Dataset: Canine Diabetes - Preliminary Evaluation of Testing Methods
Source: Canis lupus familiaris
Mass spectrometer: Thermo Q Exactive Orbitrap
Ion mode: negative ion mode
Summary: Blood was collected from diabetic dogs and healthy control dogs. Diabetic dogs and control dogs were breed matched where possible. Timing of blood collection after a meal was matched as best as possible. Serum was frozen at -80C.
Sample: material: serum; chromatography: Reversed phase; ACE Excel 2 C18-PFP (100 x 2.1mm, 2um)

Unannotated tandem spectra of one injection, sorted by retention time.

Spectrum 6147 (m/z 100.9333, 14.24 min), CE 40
mz,intensity
100.933,100
83.930,1

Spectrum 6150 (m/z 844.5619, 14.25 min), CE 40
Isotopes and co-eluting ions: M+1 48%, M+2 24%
mz,intensity
303.233,100
488.858,71
665.206,56
653.573,55
422.866,53
380.093,50
147.031,43
72.886,43

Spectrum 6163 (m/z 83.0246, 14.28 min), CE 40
mz,intensity
83.025,100
68.001,1
66.959,1

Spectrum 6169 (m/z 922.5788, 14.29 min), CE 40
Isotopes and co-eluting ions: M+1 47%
mz,intensity
112.986,100
116.929,29
445.083,20
512.524,20
100.071,19
236.122,18
128.862,17
259.733,17

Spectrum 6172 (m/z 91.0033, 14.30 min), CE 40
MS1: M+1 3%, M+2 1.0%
mz,intensity
83.061,100
87.952,95
51.958,91

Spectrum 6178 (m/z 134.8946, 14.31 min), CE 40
mz,intensity
134.895,100
99.926,8

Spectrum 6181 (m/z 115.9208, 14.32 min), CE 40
mz,intensity
99.926,100
97.931,9

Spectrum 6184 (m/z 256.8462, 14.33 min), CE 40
mz,intensity
116.929,100
99.925,9

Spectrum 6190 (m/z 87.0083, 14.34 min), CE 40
mz,intensity
87.008,100
53.295,20

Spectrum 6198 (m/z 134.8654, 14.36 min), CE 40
mz,intensity
134.866,100
99.926,28

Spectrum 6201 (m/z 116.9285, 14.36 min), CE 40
mz,intensity
116.929,100
99.926,35

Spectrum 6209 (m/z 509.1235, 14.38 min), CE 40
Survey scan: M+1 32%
mz,intensity
99.926,100
509.123,84
177.940,27
92.082,23
177.903,21
176.928,18
100.933,17
175.960,17
176.896,16
53.018,11

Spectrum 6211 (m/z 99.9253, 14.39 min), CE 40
mz,intensity
99.926,100
97.931,8
83.930,1

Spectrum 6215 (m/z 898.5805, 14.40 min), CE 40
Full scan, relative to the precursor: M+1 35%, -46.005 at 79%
mz,intensity
116.929,100
112.986,26
92.086,6
538.386,5
331.004,4
274.844,4
132.859,4
342.420,4

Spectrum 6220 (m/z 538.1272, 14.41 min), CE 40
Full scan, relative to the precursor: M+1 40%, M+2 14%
mz,intensity
92.086,100
99.926,73
118.924,38
474.133,18
102.929,11
405.080,11
155.157,10
145.152,10
59.034,9

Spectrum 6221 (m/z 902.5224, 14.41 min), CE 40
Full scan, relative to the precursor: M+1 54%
mz,intensity
116.929,100
99.926,5

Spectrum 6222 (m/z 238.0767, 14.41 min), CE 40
mz,intensity
96.960,100
223.028,55
116.928,27
207.040,16
183.977,14
102.956,14
130.143,12

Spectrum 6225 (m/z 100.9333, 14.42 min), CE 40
mz,intensity
100.933,100
83.930,1

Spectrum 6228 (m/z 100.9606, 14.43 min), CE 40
mz,intensity
100.961,100
83.930,6

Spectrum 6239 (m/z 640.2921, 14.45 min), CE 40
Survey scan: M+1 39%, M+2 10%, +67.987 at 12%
mz,intensity
116.929,100
99.926,6

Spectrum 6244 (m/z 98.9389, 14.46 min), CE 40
mz,intensity
98.939,100
92.087,7
92.081,6
78.958,2
92.898,2

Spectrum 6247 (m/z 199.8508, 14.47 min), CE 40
mz,intensity
199.851,100
99.926,77
164.836,6
102.078,6
92.085,6
84.979,5

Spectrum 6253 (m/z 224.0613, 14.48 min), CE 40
mz,intensity
96.960,100
224.063,7
200.950,6
66.031,6
91.878,6
163.913,5
144.989,5

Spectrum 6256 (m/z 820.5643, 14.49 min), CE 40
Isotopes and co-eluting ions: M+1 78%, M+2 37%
mz,intensity
116.929,100
279.234,90
92.084,28
466.500,24
778.348,23
727.089,22
403.354,21
147.849,21
450.428,20
116.960,19
152.058,19
382.341,18
135.993,18

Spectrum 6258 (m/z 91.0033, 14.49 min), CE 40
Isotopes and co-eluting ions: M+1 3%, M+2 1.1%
mz,intensity
68.377,100
77.506,95
61.718,84
58.532,83
67.655,81

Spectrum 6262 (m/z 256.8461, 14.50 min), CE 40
mz,intensity
116.929,100
99.926,10

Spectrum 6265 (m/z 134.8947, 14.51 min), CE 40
mz,intensity
134.895,100
99.926,8

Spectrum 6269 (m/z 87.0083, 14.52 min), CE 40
mz,intensity
87.008,100
63.629,15

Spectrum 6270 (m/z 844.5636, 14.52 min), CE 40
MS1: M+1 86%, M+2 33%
mz,intensity
303.233,100
794.569,87
645.530,63
555.248,62
283.265,60
750.614,58
78.958,58
163.840,53

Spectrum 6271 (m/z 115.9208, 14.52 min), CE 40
mz,intensity
99.926,100
97.931,7

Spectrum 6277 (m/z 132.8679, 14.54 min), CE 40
mz,intensity
132.868,100
97.931,1
65.014,1
92.083,1
117.048,1

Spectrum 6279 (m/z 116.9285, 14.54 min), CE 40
mz,intensity
116.929,100
99.926,36

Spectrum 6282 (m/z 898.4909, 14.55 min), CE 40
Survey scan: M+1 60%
mz,intensity
116.929,100
112.986,15
92.085,15
99.925,4

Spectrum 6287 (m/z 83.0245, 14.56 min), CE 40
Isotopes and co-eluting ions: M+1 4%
mz,intensity
83.025,100
68.001,2
66.959,2

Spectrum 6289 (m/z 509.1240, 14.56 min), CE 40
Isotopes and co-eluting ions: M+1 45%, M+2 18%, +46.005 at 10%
mz,intensity
99.926,100
509.124,55
177.940,21
115.921,19
177.903,17
176.896,13
444.655,12
51.973,11
87.017,11
124.874,10

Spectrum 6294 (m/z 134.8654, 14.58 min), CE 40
mz,intensity
134.866,100
99.926,27

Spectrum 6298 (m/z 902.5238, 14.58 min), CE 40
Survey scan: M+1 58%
mz,intensity
116.929,100
99.926,8

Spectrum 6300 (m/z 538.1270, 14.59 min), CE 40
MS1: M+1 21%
mz,intensity
99.926,100
92.081,92
92.087,90
118.924,29
474.135,26
478.517,20
510.936,19
117.904,17
236.947,16
75.088,16
328.302,16

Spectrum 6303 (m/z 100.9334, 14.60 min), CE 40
mz,intensity
100.933,100
83.930,1

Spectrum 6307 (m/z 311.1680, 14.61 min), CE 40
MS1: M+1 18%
mz,intensity
311.171,100
183.012,77
184.020,13
302.986,9
177.097,9

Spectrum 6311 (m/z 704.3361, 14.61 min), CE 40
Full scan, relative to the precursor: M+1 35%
mz,intensity
112.986,100
92.082,55
403.281,7
267.914,6
215.749,6
154.070,6
118.863,6
70.986,6

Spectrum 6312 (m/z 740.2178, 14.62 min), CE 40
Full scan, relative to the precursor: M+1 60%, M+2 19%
mz,intensity
116.929,100
92.087,7

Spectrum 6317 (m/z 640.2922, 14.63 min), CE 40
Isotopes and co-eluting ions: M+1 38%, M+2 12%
mz,intensity
116.929,100
99.926,6

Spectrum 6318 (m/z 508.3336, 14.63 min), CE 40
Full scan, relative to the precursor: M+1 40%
mz,intensity
283.265,100
78.959,31
92.082,18
224.069,9

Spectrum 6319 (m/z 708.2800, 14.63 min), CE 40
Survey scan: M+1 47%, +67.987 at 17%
mz,intensity
116.929,100
184.916,4

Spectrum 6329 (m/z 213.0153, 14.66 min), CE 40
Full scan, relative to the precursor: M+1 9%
mz,intensity
197.992,100
118.925,40
213.016,17
92.084,11
100.934,10
138.841,10

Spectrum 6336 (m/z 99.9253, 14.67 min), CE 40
mz,intensity
99.926,100
97.931,6
81.958,1
92.085,1
83.930,1
82.881,1

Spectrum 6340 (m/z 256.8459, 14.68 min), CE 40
mz,intensity
116.929,100
99.925,11
92.082,5

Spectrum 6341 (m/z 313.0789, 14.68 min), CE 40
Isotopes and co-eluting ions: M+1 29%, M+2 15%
mz,intensity
91.022,100
92.084,65
93.001,40
74.990,39
220.057,9
155.164,7
82.870,7
53.080,7
72.904,7
65.075,6

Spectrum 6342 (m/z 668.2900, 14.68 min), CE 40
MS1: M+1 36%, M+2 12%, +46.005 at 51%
mz,intensity
100.934,100
115.921,85
144.924,13
209.201,8
283.142,8
366.275,7
106.896,6

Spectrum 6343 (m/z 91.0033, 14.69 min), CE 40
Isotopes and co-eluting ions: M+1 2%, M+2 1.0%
mz,intensity
65.014,100
85.533,78
78.097,77
63.640,68

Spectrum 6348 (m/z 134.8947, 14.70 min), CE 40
mz,intensity
134.895,100
99.926,7

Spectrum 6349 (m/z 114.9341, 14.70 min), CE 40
mz,intensity
114.934,100
97.931,33

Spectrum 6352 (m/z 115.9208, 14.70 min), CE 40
mz,intensity
99.926,100
97.931,9

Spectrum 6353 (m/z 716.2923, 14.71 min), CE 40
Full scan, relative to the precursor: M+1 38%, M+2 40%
mz,intensity
90.933,100
92.085,78
102.933,46
146.924,42
130.940,15
490.305,9
78.959,8
192.929,8
196.167,8
677.028,8

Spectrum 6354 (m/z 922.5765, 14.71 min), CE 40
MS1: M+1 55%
mz,intensity
92.083,100
112.986,84
116.929,23
92.089,17
212.205,13
366.976,13
634.737,13
237.945,12
315.375,12
338.120,11
190.064,10

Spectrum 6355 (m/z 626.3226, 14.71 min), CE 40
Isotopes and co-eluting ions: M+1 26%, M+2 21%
mz,intensity
102.957,100
622.889,20
296.317,18
184.791,18
229.084,16
214.919,15

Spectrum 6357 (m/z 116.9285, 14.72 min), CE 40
mz,intensity
116.929,100
99.926,35

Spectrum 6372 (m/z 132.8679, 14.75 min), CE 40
mz,intensity
132.868,100
65.014,1
115.921,1
92.085,1
91.030,1
72.988,1

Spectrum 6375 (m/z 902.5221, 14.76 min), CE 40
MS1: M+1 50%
mz,intensity
116.929,100
92.086,11

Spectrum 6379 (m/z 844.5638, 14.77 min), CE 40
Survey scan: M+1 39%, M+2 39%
mz,intensity
794.578,100
78.959,79
116.929,41
303.234,34
295.015,27
617.578,23
635.713,22
439.497,22
498.998,22
410.840,22
444.896,22
186.177,21
341.818,21
63.940,20
96.107,18

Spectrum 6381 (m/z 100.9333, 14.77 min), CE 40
mz,intensity
100.933,100
83.930,2

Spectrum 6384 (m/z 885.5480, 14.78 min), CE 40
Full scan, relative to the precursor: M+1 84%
mz,intensity
885.553,100
92.084,39
283.263,35
731.166,32
752.999,32
78.959,31
272.880,30
97.898,29
157.203,28
190.157,25

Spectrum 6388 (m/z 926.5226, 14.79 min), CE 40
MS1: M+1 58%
mz,intensity
116.929,100
99.926,6

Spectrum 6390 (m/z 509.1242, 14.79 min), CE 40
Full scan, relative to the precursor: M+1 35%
mz,intensity
99.926,100
92.081,58
509.124,49
177.939,45
92.087,43
176.931,32
283.263,21
223.027,18
201.974,18
177.903,17
195.205,15
350.273,13
464.278,13
200.930,12
121.066,12

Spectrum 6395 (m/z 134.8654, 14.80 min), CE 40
mz,intensity
134.866,100
99.926,29

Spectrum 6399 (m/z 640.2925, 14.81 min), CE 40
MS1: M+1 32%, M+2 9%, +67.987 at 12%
mz,intensity
116.929,100
99.926,6

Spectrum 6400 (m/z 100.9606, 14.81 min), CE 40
mz,intensity
100.961,100
83.930,8

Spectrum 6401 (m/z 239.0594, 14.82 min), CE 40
mz,intensity
223.029,100
74.990,17
91.022,14
93.001,13
149.010,8
206.998,7

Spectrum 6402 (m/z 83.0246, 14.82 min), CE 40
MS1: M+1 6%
mz,intensity
83.025,100
66.959,2
68.001,1

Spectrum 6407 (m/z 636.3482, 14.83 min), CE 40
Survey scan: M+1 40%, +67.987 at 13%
mz,intensity
92.084,100
112.986,98
113.024,19
69.034,16
283.263,15
90.102,9

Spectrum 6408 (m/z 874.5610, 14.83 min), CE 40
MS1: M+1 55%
mz,intensity
116.929,100
78.959,46
114.934,39
303.236,39
92.082,34
855.427,30
95.021,27

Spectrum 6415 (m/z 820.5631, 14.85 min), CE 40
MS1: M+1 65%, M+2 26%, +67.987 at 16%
mz,intensity
279.233,100
283.264,30
116.929,24
638.348,15
106.982,15
482.720,15
413.356,15
474.132,14
277.987,14
506.806,13

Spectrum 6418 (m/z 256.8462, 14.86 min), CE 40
mz,intensity
116.929,100
99.926,9
92.084,6
